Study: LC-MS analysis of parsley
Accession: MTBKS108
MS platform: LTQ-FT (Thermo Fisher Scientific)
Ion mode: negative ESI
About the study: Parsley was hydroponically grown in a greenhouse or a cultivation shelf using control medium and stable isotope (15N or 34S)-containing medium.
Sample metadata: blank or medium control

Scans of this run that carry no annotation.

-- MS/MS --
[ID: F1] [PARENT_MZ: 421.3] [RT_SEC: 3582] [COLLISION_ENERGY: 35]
m/z;Height [%]
146.9;4
293.4;7
321.8;4
323.4;5
325.1;21
339.6;9
341.4;5
353.0;10
357.3;100
360.2;4
375.2;63
376.0;7
377.3;14
384.8;12
386.1;31
390.9;4
403.3;42
415.1;7

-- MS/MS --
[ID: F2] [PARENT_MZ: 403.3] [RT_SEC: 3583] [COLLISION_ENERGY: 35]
m/z;Height [%]
289.2;5
297.5;5
305.4;8
307.2;15
311.2;8
330.2;5
331.2;6
339.2;29
349.3;6
357.2;100
359.2;8
360.0;7
367.3;14
385.1;11
387.6;5
393.9;11
402.9;6

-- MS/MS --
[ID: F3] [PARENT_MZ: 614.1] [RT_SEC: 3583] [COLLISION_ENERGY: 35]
m/z;Height [%]
281.0;10
388.4;10
427.8;5
479.1;36
504.5;31
517.7;12
530.0;61
541.1;24
543.3;26
546.0;15
552.4;11
558.3;17
566.4;18
568.0;88
570.0;28
578.1;20
583.2;9
595.8;100
596.4;6
604.7;24
606.4;32

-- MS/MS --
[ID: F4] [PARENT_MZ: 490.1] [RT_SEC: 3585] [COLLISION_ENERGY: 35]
m/z;Height [%]
443.6;5
454.2;100

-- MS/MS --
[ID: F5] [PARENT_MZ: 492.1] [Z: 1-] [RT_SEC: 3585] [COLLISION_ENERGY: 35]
m/z;Height [%]
407.0;6
445.5;39
446.5;7
454.2;52
455.3;46
456.3;100

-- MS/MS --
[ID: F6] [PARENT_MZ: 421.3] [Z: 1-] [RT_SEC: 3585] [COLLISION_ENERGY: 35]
m/z;Height [%]
233.2;13
269.5;9
283.4;8
321.0;6
325.5;11
339.4;30
341.6;6
342.4;13
345.0;6
346.9;5
353.0;7
357.3;69
368.0;5
375.3;100
376.8;15
379.2;7
383.7;21
385.3;39
386.2;8
399.5;9
401.3;8
402.4;8
403.1;16
404.1;11
418.9;4

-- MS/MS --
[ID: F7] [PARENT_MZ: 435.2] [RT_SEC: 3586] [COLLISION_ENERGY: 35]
m/z;Height [%]
199.3;13
203.3;24
227.0;16
267.3;43
277.4;26
289.0;22
290.8;9
294.2;21
298.2;9
301.3;24
321.3;31
323.2;26
335.3;13
339.2;24
353.4;16
358.9;37
371.3;19
382.6;16
388.5;48
389.3;79
391.2;65
392.3;13
399.7;9
400.4;60
407.2;18
417.0;100
419.2;9
420.3;44

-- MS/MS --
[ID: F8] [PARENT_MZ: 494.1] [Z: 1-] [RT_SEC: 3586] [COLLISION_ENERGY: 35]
m/z;Height [%]
447.5;14
455.4;31
456.4;100
457.2;49
458.3;65
471.7;4
475.4;9

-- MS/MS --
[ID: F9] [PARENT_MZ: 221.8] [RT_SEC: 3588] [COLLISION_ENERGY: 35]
m/z;Height [%]
203.8;100
205.1;13

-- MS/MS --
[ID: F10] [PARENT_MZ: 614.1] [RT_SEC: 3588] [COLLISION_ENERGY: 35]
m/z;Height [%]
393.9;72
415.2;22
469.5;100
470.4;40
499.9;37
507.6;36
516.1;69
518.0;11
548.4;97
567.0;18
568.4;16
571.5;19
576.2;80
577.8;28
591.2;54
595.5;31
596.2;12

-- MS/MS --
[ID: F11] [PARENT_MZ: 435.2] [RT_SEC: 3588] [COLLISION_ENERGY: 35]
m/z;Height [%]
171.2;4
264.4;11
277.4;20
287.1;14
307.3;14
315.0;8
317.6;11
321.2;32
327.4;25
335.5;26
339.1;36
344.1;7
353.3;51
354.9;14
367.1;41
371.3;19
381.1;4
382.0;8
389.0;100
391.5;29
398.2;17
399.4;31
400.2;99
407.4;17
416.1;22
417.4;65
418.5;17
420.9;19

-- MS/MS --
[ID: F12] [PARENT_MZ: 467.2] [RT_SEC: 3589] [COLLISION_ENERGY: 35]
m/z;Height [%]
195.0;9
223.0;7
371.0;26
393.0;5
397.1;12
398.8;5
403.8;100
405.5;8
409.1;8
413.3;5
417.2;19
420.3;67
421.4;29
424.0;26
429.6;16
431.1;17
436.8;4
448.8;54
449.6;50
451.3;12
464.0;8

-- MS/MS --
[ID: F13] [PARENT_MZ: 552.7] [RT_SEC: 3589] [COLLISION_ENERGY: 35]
m/z;Height [%]
202.9;6
204.0;34
219.9;5
222.0;36
349.0;8
444.5;8
454.3;14
456.4;100
457.5;6
485.6;5
490.6;7
506.4;9
507.2;6
514.2;21
515.4;7
516.4;16
522.5;10
525.3;11
528.5;4
530.0;14
532.1;8
534.0;11
535.5;5
552.9;20

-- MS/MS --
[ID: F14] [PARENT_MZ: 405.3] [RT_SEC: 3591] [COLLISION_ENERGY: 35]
m/z;Height [%]
309.0;14
337.0;6
341.4;30
359.2;100
369.3;7
370.2;15
387.1;13

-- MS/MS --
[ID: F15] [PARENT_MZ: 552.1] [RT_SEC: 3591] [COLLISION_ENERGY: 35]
m/z;Height [%]
168.9;7
202.0;9
219.9;11
221.8;71
335.1;4
455.1;6
456.4;100
483.8;7
506.2;11
508.2;29
508.9;8
514.1;7
516.3;21
533.5;10
534.2;49

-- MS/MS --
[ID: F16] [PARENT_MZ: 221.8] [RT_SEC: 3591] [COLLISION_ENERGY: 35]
m/z;Height [%]
177.0;8
178.1;14
202.6;5
203.8;100
205.1;7
221.9;21

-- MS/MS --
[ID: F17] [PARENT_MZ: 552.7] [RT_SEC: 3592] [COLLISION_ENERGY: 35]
m/z;Height [%]
203.9;17
220.0;7
221.9;96
222.6;7
357.1;6
364.2;5
456.3;100
457.4;13
462.9;14
467.7;5
478.2;4
494.9;32
498.2;6
506.4;19
507.5;8
508.4;6
514.1;11
515.6;28
522.4;5
526.9;5
530.0;22
532.1;7
534.9;26
535.6;15

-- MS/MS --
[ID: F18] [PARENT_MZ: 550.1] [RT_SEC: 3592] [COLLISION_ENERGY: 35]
m/z;Height [%]
202.0;6
219.9;56
440.1;4
454.2;100
474.3;6
491.9;5
503.7;14
505.9;5
514.3;22
514.9;6
527.4;5
531.9;13
532.6;6
550.0;6

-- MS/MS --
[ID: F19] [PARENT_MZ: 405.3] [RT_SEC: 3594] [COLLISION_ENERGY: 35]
m/z;Height [%]
341.4;34
359.2;100
387.3;13
390.9;4

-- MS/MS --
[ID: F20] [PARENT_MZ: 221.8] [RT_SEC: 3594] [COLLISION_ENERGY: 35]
m/z;Height [%]
149.0;6
177.9;21
201.1;4
203.9;100
205.1;30
221.9;8

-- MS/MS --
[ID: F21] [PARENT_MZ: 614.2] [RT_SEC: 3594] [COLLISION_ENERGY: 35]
m/z;Height [%]
375.3;26
386.2;18
455.4;10
508.6;7
510.0;10
513.0;10
522.2;13
550.9;25
553.4;21
559.7;25
566.9;64
568.3;100
569.0;16
570.5;17
577.6;29
578.3;25
585.7;14
596.3;12
614.5;8

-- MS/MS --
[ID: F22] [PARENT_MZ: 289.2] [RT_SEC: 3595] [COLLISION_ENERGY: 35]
m/z;Height [%]
271.2;100

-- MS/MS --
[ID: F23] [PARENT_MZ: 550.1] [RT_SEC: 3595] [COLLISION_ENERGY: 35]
m/z;Height [%]
201.9;10
219.9;81
342.4;7
343.7;8
373.8;7
401.3;6
454.4;100
464.0;7
503.7;19
506.2;7
514.1;31
515.0;6
531.9;13
532.8;15
541.3;11

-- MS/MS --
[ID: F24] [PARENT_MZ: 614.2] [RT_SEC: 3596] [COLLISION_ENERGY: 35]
m/z;Height [%]
361.4;7
481.9;40
494.6;18
496.2;85
506.1;27
517.6;48
518.3;17
529.9;23
541.7;29
546.3;47
547.4;14
553.2;15
555.2;40
559.9;68
567.1;20
568.2;21
569.3;33
582.0;50
586.9;26
593.6;34
595.8;76
606.2;100
614.1;26

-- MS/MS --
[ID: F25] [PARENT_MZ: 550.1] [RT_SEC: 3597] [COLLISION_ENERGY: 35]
m/z;Height [%]
187.3;6
202.0;26
219.9;68
358.3;7
454.3;100
503.9;35
505.9;4
512.0;11
514.2;21
532.4;19
533.2;6

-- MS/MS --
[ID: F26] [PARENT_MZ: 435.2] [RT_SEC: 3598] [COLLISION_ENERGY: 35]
m/z;Height [%]
217.0;8
225.2;12
258.1;30
265.0;7
277.4;11
289.2;8
291.0;8
293.1;35
295.2;9
335.4;29
337.0;16
339.1;21
343.5;10
348.2;13
353.4;27
356.0;13
371.3;98
372.4;22
373.3;28
386.0;7
389.2;100
390.3;14
391.1;23
391.9;70
399.0;44
400.1;77
417.0;90
418.1;54

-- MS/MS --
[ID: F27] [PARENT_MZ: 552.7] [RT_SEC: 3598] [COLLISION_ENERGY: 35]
m/z;Height [%]
203.8;18
221.9;93
454.2;7
456.4;100
457.4;23
458.3;12
463.9;6
494.7;15
506.5;49
508.5;6
509.9;14
516.4;17
517.4;14
522.3;9
534.3;7
535.1;16
551.2;10

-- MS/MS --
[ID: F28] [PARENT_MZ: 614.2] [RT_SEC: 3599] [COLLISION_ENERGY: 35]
m/z;Height [%]
316.1;30
320.9;26
435.5;7
471.5;14
496.3;15
500.8;10
517.9;100
523.6;10
530.1;12
546.8;18
555.7;12
568.3;56
578.7;18
584.1;4
593.1;31
595.7;68
614.0;25

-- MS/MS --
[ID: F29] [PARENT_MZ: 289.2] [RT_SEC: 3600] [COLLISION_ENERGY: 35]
m/z;Height [%]
271.2;100

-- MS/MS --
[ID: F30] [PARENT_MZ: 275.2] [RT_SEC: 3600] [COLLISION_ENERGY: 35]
m/z;Height [%]
257.2;100

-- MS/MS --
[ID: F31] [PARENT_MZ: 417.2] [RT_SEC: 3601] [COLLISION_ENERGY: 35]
m/z;Height [%]
135.0;5
152.8;4
160.9;12
189.1;5
293.1;7
325.4;6
326.9;6
335.3;20
339.6;17
348.8;20
349.4;12
350.4;8
353.3;100
363.2;8
371.3;71
373.8;26
379.1;8
381.4;15
382.1;7
399.3;69
408.5;6
410.3;6
411.4;6
413.1;23

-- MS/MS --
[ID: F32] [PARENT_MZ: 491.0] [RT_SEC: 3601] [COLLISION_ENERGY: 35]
m/z;Height [%]
381.2;15
445.3;27
452.1;4
454.2;100
455.2;42
473.3;5

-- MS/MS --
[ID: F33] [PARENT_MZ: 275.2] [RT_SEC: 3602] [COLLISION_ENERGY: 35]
m/z;Height [%]
257.2;100

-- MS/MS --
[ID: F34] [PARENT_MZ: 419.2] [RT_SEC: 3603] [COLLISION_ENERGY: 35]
m/z;Height [%]
235.1;4
323.2;5
355.3;37
357.3;5
373.1;100
375.9;8
384.2;11
399.2;7
401.2;26

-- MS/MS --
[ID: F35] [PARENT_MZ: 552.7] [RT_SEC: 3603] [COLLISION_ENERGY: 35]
m/z;Height [%]
204.0;19
219.9;10
221.9;72
223.1;9
420.3;4
456.2;100
457.2;28
464.1;5
465.9;7
467.0;5
478.6;5
506.3;6
507.1;6
514.3;10
516.3;16
517.2;9
525.5;4
534.5;7
543.1;21

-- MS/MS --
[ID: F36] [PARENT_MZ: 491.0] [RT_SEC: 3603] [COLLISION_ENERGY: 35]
m/z;Height [%]
381.0;10
445.3;11
454.2;100
455.2;27
473.1;5

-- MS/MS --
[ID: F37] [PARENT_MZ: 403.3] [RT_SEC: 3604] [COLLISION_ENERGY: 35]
m/z;Height [%]
151.0;5
201.0;6
225.1;7
229.2;9
257.2;13
261.0;6
266.9;15
271.3;6
274.9;9
282.8;6
289.0;7
289.6;13
305.5;7
307.1;14
319.0;13
335.2;17
336.1;6
339.2;75
343.4;8
353.5;8
357.3;100
358.1;9
359.2;18
360.1;11
365.1;5
367.6;6
385.1;77
394.7;9

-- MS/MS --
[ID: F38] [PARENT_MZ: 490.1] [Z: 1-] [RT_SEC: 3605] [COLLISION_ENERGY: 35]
m/z;Height [%]
454.3;100

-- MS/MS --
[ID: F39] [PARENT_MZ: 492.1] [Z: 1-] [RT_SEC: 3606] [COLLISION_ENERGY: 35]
m/z;Height [%]
445.5;23
446.4;6
454.3;36
455.4;29
456.4;100
473.6;4

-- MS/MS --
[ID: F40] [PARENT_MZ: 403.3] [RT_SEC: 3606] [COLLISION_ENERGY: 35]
m/z;Height [%]
187.4;10
244.1;6
275.2;6
277.2;7
289.1;16
295.2;8
303.3;6
306.4;8
307.2;15
311.0;6
330.0;9
339.3;82
340.2;14
343.8;6
344.8;6
351.4;7
353.7;8
357.3;100
358.0;11
358.7;27
365.2;7
367.1;15
368.4;10
384.7;24
385.4;57
386.1;9
387.3;6
391.5;12

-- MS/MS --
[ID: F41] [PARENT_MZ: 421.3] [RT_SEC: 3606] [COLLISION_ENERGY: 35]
m/z;Height [%]
235.0;5
325.2;8
329.4;5
334.0;9
335.4;7
339.3;17
343.3;8
353.0;9
355.0;9
357.3;52
364.2;17
367.4;5
375.2;100
376.9;27
384.2;5
385.2;14
386.4;23
394.4;9
403.2;30
404.0;19

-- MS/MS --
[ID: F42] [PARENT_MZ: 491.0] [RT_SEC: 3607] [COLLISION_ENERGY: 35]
m/z;Height [%]
381.0;13
445.4;24
454.2;100
455.2;24

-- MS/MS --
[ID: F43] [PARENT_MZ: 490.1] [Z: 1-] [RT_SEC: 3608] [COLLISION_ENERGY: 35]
m/z;Height [%]
454.2;100

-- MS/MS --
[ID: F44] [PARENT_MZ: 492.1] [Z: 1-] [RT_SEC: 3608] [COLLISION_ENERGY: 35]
m/z;Height [%]
445.5;26
446.5;11
454.2;45
455.2;30
456.2;100

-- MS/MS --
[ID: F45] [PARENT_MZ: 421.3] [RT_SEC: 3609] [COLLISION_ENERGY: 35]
m/z;Height [%]
234.9;6
252.9;6
285.1;9
299.2;8
307.1;20
312.8;8
315.2;4
325.4;40
327.7;8
337.0;4
339.1;13
353.0;6
355.2;5
357.3;74
359.3;10
375.1;100
375.9;9
377.3;16
378.1;8
383.9;24
386.0;24
393.0;13
403.2;12

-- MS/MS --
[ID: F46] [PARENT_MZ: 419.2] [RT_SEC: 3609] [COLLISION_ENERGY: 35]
m/z;Height [%]
211.0;4
275.3;4
337.3;5
355.2;49
356.0;4
366.1;7
373.1;100
373.8;6
375.3;34
383.3;8
400.9;46

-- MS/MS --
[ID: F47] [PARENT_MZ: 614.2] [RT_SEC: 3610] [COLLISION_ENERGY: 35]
m/z;Height [%]
232.0;27
328.1;16
355.2;25
452.3;8
467.4;32
494.2;13
518.1;36
527.2;15
529.9;19
546.7;10
549.8;36
556.6;100
561.1;26
565.6;7
567.6;67
571.0;15
574.2;6
576.5;39
577.9;15
580.1;30
587.0;7
594.0;20
595.1;8
596.2;45
597.0;31
604.3;28
604.9;92

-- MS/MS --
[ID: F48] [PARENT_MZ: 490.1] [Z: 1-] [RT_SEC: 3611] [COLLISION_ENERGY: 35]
m/z;Height [%]
454.2;100

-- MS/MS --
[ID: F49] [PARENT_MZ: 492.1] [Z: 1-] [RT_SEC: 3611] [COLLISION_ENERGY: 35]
m/z;Height [%]
407.0;7
445.4;22
446.3;9
454.2;48
455.4;48
456.3;100
473.7;7

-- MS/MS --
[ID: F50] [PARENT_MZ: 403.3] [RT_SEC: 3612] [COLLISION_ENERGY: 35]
m/z;Height [%]
186.8;9
275.0;6
289.1;11
307.2;13
311.0;15
323.5;4
334.9;12
337.0;7
339.3;57
343.0;4
348.0;5
357.1;100
367.4;7
375.0;5
376.3;4
385.3;46
394.4;10

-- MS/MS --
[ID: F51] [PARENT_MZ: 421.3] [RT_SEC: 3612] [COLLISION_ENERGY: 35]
m/z;Height [%]
275.1;4
281.2;4
305.0;4
308.6;5
315.3;6
321.2;7
323.2;6
325.3;9
335.4;5
339.2;13
357.2;63
366.9;4
374.4;5
375.2;100
377.0;10
378.2;5
384.5;9
385.1;8
386.1;13
401.3;6
403.0;21
404.8;8
